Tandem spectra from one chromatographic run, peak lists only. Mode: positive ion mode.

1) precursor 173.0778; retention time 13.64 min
strong (>30%): 173.0788
medium (5-30%): 127.9495 130.0579 133.0810 148.9769 150.9756

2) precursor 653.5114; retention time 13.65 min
strong (>30%): 651.5008 653.5148
medium (5-30%): 189.1300 265.2801 307.2660 330.2498 344.2373 345.2414 346.2454 585.4283
weak (<5%): 289.9271 610.4135 625.4916 650.5490

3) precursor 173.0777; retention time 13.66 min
strong (>30%): 173.0795
medium (5-30%): 130.0601 156.0830 160.9162

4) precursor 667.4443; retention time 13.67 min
strong (>30%): 324.2019 631.4675
medium (5-30%): 267.1376 268.1449 310.3108 331.2563 347.1997 609.4734 632.4611 650.6688 664.4138 665.1210 665.4379 665.5339

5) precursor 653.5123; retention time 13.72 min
strong (>30%): 651.4941 653.5109
medium (5-30%): 157.0871 195.1406 344.2296 609.8470 650.4272
weak (<5%): 180.1130 227.1824 275.1303 287.0776 346.1909 650.6798 651.4128

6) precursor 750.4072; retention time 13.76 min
strong (>30%): 709.3804 710.3824 711.3796
medium (5-30%): 184.0709 693.3488 694.3546 695.3506 696.3541 712.3851
weak (<5%): 331.1510 333.0717 631.4301 655.3297 747.5063

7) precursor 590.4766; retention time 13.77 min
strong (>30%): 587.5051 588.5090 590.4785
medium (5-30%): 588.5558
weak (<5%): 119.0852 133.1029 135.1171 310.3092 348.2376 504.1015 569.4804 570.5058 587.4048 587.4425

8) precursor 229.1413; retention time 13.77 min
strong (>30%): 229.1396
medium (5-30%): 90.9740 148.9744 163.9625 170.0700 172.1155 181.9799 186.9864
weak (<5%): 164.9602

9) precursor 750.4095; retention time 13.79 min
strong (>30%): 709.3802 710.3845 711.3832
medium (5-30%): 693.3463 712.3843 713.3827
weak (<5%): 612.4686 631.4301 631.4662 694.3481 695.3575 696.3499 709.2617 750.4117

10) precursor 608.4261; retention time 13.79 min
strong (>30%): 608.4232
medium (5-30%): 254.9148 301.0197 330.2506 370.2325 535.3044 544.5253 565.2728 566.2739 566.5804 605.4087 605.4546 606.3232 606.4503

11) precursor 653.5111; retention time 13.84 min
strong (>30%): 653.5090
medium (5-30%): 307.2562 344.2428 346.2450 609.4255 651.4425 651.4908
weak (<5%): 179.1034 219.1319 346.2078 348.2555 501.6528 638.5211 651.3971

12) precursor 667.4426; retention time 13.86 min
strong (>30%): 631.4656 632.4775 665.5307
medium (5-30%): 190.9616 267.1359 282.2812 324.2013 325.2318 345.2363 365.2078 526.3567 632.4178 633.4715 651.6370

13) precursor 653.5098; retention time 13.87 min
strong (>30%): 653.5110
medium (5-30%): 247.1687 346.2475 347.2545 651.4584 651.4954
weak (<5%): 124.0494 180.1083 193.1206 289.1794 348.2695 504.3022 651.5814 651.6899

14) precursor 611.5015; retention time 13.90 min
strong (>30%): 609.4863 611.4968
medium (5-30%): 263.1649 471.3792 609.3129 609.3465
weak (<5%): 273.1661 275.2152 330.2556 412.1468 435.2602 528.4583 573.5320 608.5147

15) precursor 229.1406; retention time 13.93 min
strong (>30%): 229.1390
medium (5-30%): 90.9766 100.0732 119.9711 123.1146 128.9618 130.0864 142.9920 163.9644 188.9760 189.1116 200.9756 211.1263 212.1245

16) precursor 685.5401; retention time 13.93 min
strong (>30%): 685.5361
medium (5-30%): 129.0693 207.1844 223.1483 270.2750 282.2765 376.7572 445.3683 543.3434 560.5093 631.4655 683.4166 683.5315 683.6414

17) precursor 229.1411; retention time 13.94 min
strong (>30%): 229.1405
medium (5-30%): 181.9748
weak (<5%): 118.9598 141.9806 145.9538 149.0907 163.9617 165.9635 175.1230 189.1124

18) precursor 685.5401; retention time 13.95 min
strong (>30%): 685.5389
medium (5-30%): 101.0711 148.9982 149.1341 324.2184 560.5020 561.5036 631.4744 632.4764 666.6410 681.5275 682.4484 682.5320 683.5039

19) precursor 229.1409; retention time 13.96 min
strong (>30%): 229.1416
medium (5-30%): 82.9419 90.9735 145.9539 159.9727 160.9981 163.9633 204.9897
weak (<5%): 117.9821 119.9712 128.9613 165.9626 189.1090 205.0373

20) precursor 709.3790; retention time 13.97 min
strong (>30%): 709.3801
medium (5-30%): 281.0907 309.0692 358.1853 496.2757 505.5799 654.1007 654.3098 663.4443 671.4243 693.3532 706.4768 707.4297 707.5365

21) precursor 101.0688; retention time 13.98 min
strong (>30%): 101.0691
medium (5-30%): 82.9321

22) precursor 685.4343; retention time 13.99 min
strong (>30%): 685.4353
medium (5-30%): 665.5214 682.5473 683.4151 683.4925 683.5591
weak (<5%): 267.1368 275.1969 283.1698 291.1577 468.7599 631.4781 632.4581 678.9539

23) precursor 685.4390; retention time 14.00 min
strong (>30%): 685.4367
medium (5-30%): 666.6360 682.5446 683.4941 683.5522
weak (<5%): 142.9391 184.8827 194.9997 227.1046 265.2774 283.2832 313.3136 375.2796 682.6304

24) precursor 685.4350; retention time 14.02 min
strong (>30%): 685.4364
medium (5-30%): 682.5464 683.4143 683.5051 683.5609
weak (<5%): 282.2757 296.8736 332.3042 372.1900 420.9201 615.4993 632.4674 666.6386 681.5657

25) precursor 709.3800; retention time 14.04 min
strong (>30%): 709.3786
medium (5-30%): 332.1454 403.1791 505.2358 607.3953 608.3802 641.5558 655.3209 656.3227 663.4553 695.3654 707.3647 707.5493
weak (<5%): 376.2364

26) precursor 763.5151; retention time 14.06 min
strong (>30%): 101.0685 745.1776
medium (5-30%): 97.0734 102.1263 184.0722 185.0772 250.2548 499.3053 631.4620 744.8391 745.5173 760.4847 760.5842 763.5189

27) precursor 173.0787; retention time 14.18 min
strong (>30%): 173.0773
medium (5-30%): 149.9885 150.9764 151.9400
weak (<5%): 158.9729

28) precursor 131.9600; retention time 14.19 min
strong (>30%): 121.9647
medium (5-30%): 86.0937 111.0179 131.9601
weak (<5%): 88.0027 123.9633

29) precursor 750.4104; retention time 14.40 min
strong (>30%): 709.3810 710.3874 711.3721
medium (5-30%): 693.3483 694.3609 712.3735 746.5051 747.4885 748.4971
weak (<5%): 101.0687 631.4300 683.4877 695.3555 748.5682

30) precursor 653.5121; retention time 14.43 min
strong (>30%): 653.5129
medium (5-30%): 651.4522 651.5016 651.6987 651.9448
weak (<5%): 276.1841 289.1805 310.2839 330.1829 337.2360 346.2320 592.4668 650.4781 651.1044

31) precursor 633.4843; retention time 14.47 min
strong (>30%): 633.4838
medium (5-30%): 131.0103 145.0198 241.1219 253.1108 267.1329 324.2064 330.2553 564.3160 565.4630 619.8040 630.5082 631.4706 631.5245

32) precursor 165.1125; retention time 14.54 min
strong (>30%): 83.0576 124.0887 125.0866 148.0864
medium (5-30%): 107.0589 125.0637 126.0520 147.0882 148.0699

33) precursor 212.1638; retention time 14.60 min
strong (>30%): 130.0850 212.1613
medium (5-30%): 124.0855 142.8981 145.0462 146.0624 158.1037 162.9892 172.9913 173.0975 185.9116 195.1336 197.0998 200.1793

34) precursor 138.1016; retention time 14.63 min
strong (>30%): 138.1021
medium (5-30%): 81.0671 116.9675 133.9764

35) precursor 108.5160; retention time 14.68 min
strong (>30%): 87.0015 96.0082
medium (5-30%): 77.9977 86.0050 88.0036 98.0134 98.9495 104.0190 104.8974 105.0124

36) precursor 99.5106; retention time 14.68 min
strong (>30%): 87.0027 88.0017 96.0076 97.0074 98.0068
medium (5-30%): 86.9398 88.9959 89.9478

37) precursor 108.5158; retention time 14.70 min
strong (>30%): 87.0014 96.0076 98.0120
medium (5-30%): 77.9963 82.9931 86.0039 97.0079 105.0131 106.0135
weak (<5%): 86.9279 90.9428 94.0128 99.8763 99.9444

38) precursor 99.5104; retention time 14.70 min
strong (>30%): 87.0021 88.0009 96.0075 97.0078 98.0057
medium (5-30%): 77.9980 78.9976 82.9942 83.9947 88.9999 90.9447
weak (<5%): 86.9803

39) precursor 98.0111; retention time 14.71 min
strong (>30%): 87.0031 96.0067
medium (5-30%): 76.9994 77.9972 78.9983 79.9944 82.9941 86.0032 88.0008 91.9774 98.0094

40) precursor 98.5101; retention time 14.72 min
strong (>30%): 87.0023 96.0084
medium (5-30%): 77.9970 86.0037 88.0002 90.9443 97.0073
weak (<5%): 78.9955 90.0161 92.9465 95.0091

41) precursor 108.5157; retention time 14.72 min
strong (>30%): 87.0023 96.0076
medium (5-30%): 77.9968 98.0118 105.0127
weak (<5%): 77.0050 86.0031 90.9454 95.0097 97.0089 97.9477 99.0092 99.9470 100.9422

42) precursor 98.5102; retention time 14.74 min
strong (>30%): 87.0018 96.0064
medium (5-30%): 88.0021 89.0021 90.9466 95.0092 97.0075
weak (<5%): 77.9962 79.0140 87.0287 88.0936 90.0076 92.9972

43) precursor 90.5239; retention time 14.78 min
strong (>30%): 87.0014
medium (5-30%): 77.9961 88.0211
weak (<5%): 78.9845 79.0160 86.9418 88.0016

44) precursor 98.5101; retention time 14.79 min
strong (>30%): 87.0021 96.0063
medium (5-30%): 77.9972 86.0047 88.0021 88.9494 97.0071
weak (<5%): 74.9366 90.9484 95.0278

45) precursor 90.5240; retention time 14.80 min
strong (>30%): 87.0019
medium (5-30%): 77.9965 88.0212
weak (<5%): 79.0157 82.9954 87.1247 88.0012

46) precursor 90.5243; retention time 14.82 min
strong (>30%): 87.0020
medium (5-30%): 77.9973 88.0200
weak (<5%): 79.0143 82.9928 87.0914 88.0020

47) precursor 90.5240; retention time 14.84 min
strong (>30%): 87.0022
medium (5-30%): 77.9966
weak (<5%): 79.0169 88.0197 88.9983

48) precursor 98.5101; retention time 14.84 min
strong (>30%): 87.0022 96.0072
medium (5-30%): 77.9970 86.0036 90.9465 95.0093 97.0072
weak (<5%): 76.9990 78.9952 88.0010 91.0104

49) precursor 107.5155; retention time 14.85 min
strong (>30%): 86.0048 93.0174
medium (5-30%): 75.0068 79.0159 84.0154 86.9984 95.0082 96.0035 97.9526 98.9489 104.0145

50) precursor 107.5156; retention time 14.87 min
strong (>30%): 86.0051 93.0182 95.0092
medium (5-30%): 87.0045 96.0069 96.0267 97.0037 97.0255 98.9474 99.0032 104.0054

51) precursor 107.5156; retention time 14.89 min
strong (>30%): 84.0124 86.0064 93.0175 95.0095
medium (5-30%): 76.9986 77.9969 78.9943 81.9939 83.9253 87.0019 90.9441 99.9461 102.0257

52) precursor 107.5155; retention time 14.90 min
strong (>30%): 86.0027 87.0016 93.0186
medium (5-30%): 77.0014 84.0132 95.0109 96.9418 97.0148 97.9498 99.0117 104.0365 105.0208
weak (<5%): 96.0071

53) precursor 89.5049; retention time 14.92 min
strong (>30%): 87.0019
medium (5-30%): 77.9969 86.0047
weak (<5%): 82.9924 88.0012

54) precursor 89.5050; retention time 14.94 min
strong (>30%): 87.0017
medium (5-30%): 77.9962 86.0051
weak (<5%): 82.9941

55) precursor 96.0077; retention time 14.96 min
strong (>30%): 87.0021 96.0064
medium (5-30%): 77.9968 82.9917 86.0045
weak (<5%): 75.0094 77.0385 83.0371 90.9444 91.9963 94.0083 94.0631

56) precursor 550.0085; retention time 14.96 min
strong (>30%): 526.9941 538.5004
medium (5-30%): 115.9589 133.9677 525.9926 526.5079 527.4945 527.9909 538.9996 539.5080 540.5020
weak (<5%): 529.5023 537.5084 538.0067

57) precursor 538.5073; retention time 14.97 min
strong (>30%): 510.0017 519.0064
medium (5-30%): 150.9732 168.9785 451.7506 497.7157 498.4873 501.7247 507.4961 508.0037 510.2363 510.5043 519.2585 519.5220

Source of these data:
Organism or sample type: Mus musculus
MS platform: maXis
Sample: extract: ethanol-water (9:1); material: feces; time: 6 months; antibiotics: none; treatment: high-fat diet; strain: C57Bl/6; method: reverse phase C18, ESI positive, maXis Impact HD; health: NASH, obesity, no IgA; genotype: Iga knockout
Study: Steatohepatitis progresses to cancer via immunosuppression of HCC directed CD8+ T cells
